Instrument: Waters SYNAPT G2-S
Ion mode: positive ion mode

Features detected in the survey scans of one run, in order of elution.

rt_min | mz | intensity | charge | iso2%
13.55 | 604.275 | 4.6e2 | - | -
13.55 | 646.321 | 4.2e2 | - | -
13.56 | 180.100 | 4.5e2 | - | -
13.56 | 364.136 | 5.4e2 | - | -
13.56 | 630.278 | 4.8e2 | - | -
13.56 | 533.220 | 4.6e2 | - | -
13.56 | 714.305 | 5.8e2 | - | -
13.56 | 515.204 | 4.8e2 | - | -
13.56 | 242.280 | 4.6e2 | - | -
13.56 | 163.040 | 4.2e2 | - | -
13.57 | 462.182 | 6.3e2 | - | -
13.57 | 462.203 | 4.7e2 | - | -
13.57 | 682.338 | 4.4e2 | - | -
13.57 | 746.348 | 4.4e2 | - | -
13.57 | 489.181 | 4.4e2 | - | -
13.57 | 557.216 | 6.2e2 | - | -
13.58 | 329.100 | 5.5e2 | - | -
13.58 | 428.028 | 4.7e2 | - | -
13.58 | 675.303 | 4.6e2 | - | -
13.58 | 270.140 | 4.2e2 | - | -
13.58 | 502.192 | 4.8e2 | - | -
13.59 | 616.251 | 5.8e2 | 1 | -
13.59 | 644.267 | 4.4e2 | - | -
13.60 | 471.172 | 6.5e2 | - | -
13.60 | 615.200 | 5.2e2 | - | -
13.60 | 816.378 | 4.4e2 | - | -
13.60 | 324.146 | 6.7e2 | - | -
13.60 | 307.124 | 6.6e2 | - | -
13.60 | 326.372 | 5.6e2 | - | -
13.60 | 152.068 | 5.2e2 | - | -
13.60 | 505.227 | 4.2e2 | - | -
13.60 | 906.242 | 4.2e2 | - | -
13.61 | 745.338 | 7.6e2 | - | -
13.61 | 715.304 | 5.5e2 | - | -
13.61 | 604.274 | 5.0e2 | - | -
13.62 | 435.171 | 6.8e2 | - | -
13.62 | 487.498 | 5.6e2 | - | -
13.62 | 812.331 | 4.4e2 | - | -
13.62 | 280.113 | 6.0e2 | - | -
13.62 | 453.184 | 4.8e2 | - | -
13.62 | 764.368 | 4.4e2 | - | -
13.63 | 409.175 | 6.2e2 | - | -
13.63 | 295.124 | 4.2e2 | - | -
13.63 | 595.253 | 4.1e2 | - | -
13.63 | 488.201 | 7.3e2 | - | -
13.63 | 907.241 | 4.2e2 | - | -
13.63 | 462.199 | 4.1e2 | - | -
13.64 | 610.170 | 5.4e2 | - | -
13.64 | 675.313 | 5.3e2 | - | -
13.64 | 518.167 | 4.8e2 | - | -
13.64 | 533.217 | 4.5e2 | - | -
13.64 | 268.296 | 4.2e2 | - | -
13.65 | 760.208 | 7.4e2 | - | -
13.65 | 635.296 | 4.8e2 | - | -
13.65 | 275.089 | 4.6e2 | - | -
13.68 | 674.295 | 5.2e2 | - | -
13.68 | 630.274 | 4.4e2 | - | -
13.69 | 603.263 | 8.2e2 | - | -
13.69 | 559.230 | 7.1e2 | 1 | -
13.69 | 391.145 | 6.5e2 | - | -
13.69 | 576.262 | 4.7e2 | - | -
13.69 | 226.101 | 5.4e2 | - | -
13.69 | 434.187 | 4.7e2 | - | -
13.69 | 564.266 | 4.6e2 | - | -
13.70 | 753.376 | 4.5e2 | - | -
13.70 | 503.206 | 4.5e2 | - | -
13.70 | 573.231 | 4.2e2 | - | -
13.70 | 356.109 | 5.8e2 | - | -
13.70 | 682.338 | 4.7e2 | - | -
13.71 | 616.250 | 5.3e2 | - | -
13.71 | 545.212 | 4.1e2 | - | -
13.71 | 416.150 | 4.2e2 | - | -
13.72 | 741.298 | 4.9e2 | - | -
13.72 | 433.155 | 4.5e2 | - | -
13.72 | 648.280 | 5.0e2 | - | -
13.72 | 486.183 | 4.8e2 | - | -
13.72 | 439.212 | 4.2e2 | - | -
13.72 | 444.173 | 7.9e2 | - | -
13.72 | 588.192 | 6.1e2 | - | -
13.72 | 577.249 | 6.1e2 | - | -
13.72 | 533.232 | 5.0e2 | - | -
13.72 | 242.280 | 5.0e2 | - | -
13.72 | 487.500 | 4.6e2 | - | -
13.72 | 833.230 | 4.4e2 | - | -
13.72 | 295.125 | 4.3e2 | - | -
13.73 | 432.176 | 6.4e2 | - | -
13.73 | 834.222 | 4.8e2 | - | -
13.73 | 453.180 | 4.5e2 | - | -
13.73 | 717.359 | 4.1e2 | - | -
13.74 | 635.299 | 4.9e2 | - | -
13.74 | 258.274 | 4.7e2 | - | -
13.74 | 378.160 | 4.1e2 | - | -
13.74 | 832.216 | 4.7e2 | - | -
13.74 | 576.255 | 4.4e2 | - | -
13.75 | 760.205 | 7.3e2 | - | -
13.75 | 485.196 | 4.1e2 | - | -
13.76 | 675.309 | 8.3e2 | - | -
13.76 | 489.182 | 4.9e2 | - | -
13.76 | 604.264 | 4.4e2 | - | -
13.76 | 309.003 | 4.4e2 | - | -
